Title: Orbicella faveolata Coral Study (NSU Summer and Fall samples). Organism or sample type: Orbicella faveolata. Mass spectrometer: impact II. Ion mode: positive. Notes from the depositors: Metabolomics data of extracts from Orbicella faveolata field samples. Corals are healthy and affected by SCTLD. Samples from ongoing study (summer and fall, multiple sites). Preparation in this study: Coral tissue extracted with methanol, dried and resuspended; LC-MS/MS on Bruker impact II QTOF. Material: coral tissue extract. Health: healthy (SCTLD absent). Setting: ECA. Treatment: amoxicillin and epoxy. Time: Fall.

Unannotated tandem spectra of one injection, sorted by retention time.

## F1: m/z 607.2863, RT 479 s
m/z 86.0964:318;110.0713:427;155.0927:93;277.1185:61;421.1967:34;607.2821:999

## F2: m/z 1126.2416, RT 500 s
m/z 86.0964:838;136.0755:999;213.1595:354;215.1387:181

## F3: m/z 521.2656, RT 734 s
m/z 104.1069:83;124.9997:46;184.0733:999;479.1862:100

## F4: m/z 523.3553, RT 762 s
m/z 86.0959:85;184.0727:999;236.1483:169;339.2893:22

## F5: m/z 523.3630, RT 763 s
m/z 86.0962:89;184.0729:999;236.1488:178;339.2875:26

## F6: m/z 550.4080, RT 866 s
m/z 86.0964:38;104.1068:167;236.1488:999;550.4073:721

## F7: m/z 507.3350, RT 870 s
m/z 86.0962:130;104.1065:999;124.9993:123;184.0726:379

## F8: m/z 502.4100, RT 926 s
m/z 93.0696:38;236.1489:999;361.2727:334;502.4086:634

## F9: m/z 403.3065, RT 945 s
m/z 121.0642:33;136.0616:734;171.1378:999

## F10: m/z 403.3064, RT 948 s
m/z 121.0648:34;136.0616:494;171.1379:999

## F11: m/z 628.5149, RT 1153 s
m/z 81.0693:50;85.0282:683;95.0855:191;145.0494:229;628.5110:999

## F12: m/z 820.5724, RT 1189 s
m/z 104.1065:637;132.1014:215;184.0724:999;818.5998:85;820.5673:619

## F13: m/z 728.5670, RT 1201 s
m/z 85.0279:37;104.1066:896;132.1015:252;728.5623:999

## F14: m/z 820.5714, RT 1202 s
m/z 104.1066:769;132.1013:260;184.0724:999;818.6001:102;820.5679:686

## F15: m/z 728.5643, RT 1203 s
m/z 85.0281:37;104.1066:921;132.1013:280;184.0730:55;728.5637:999

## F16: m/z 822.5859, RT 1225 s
m/z 104.1066:830;132.1013:264;184.0726:332;494.3474:19;822.5842:999

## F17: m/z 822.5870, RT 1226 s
m/z 104.1065:806;132.1012:278;184.0726:325;822.5837:999

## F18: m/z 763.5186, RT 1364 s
m/z 101.0706:262;184.0729:999;761.6015:25

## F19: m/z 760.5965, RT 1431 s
m/z 86.0966:44;184.0735:999;236.1491:101;522.3795:116;760.6021:429

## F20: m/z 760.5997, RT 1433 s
m/z 86.0966:42;184.0734:999;236.1491:103;522.3807:103;760.6024:374
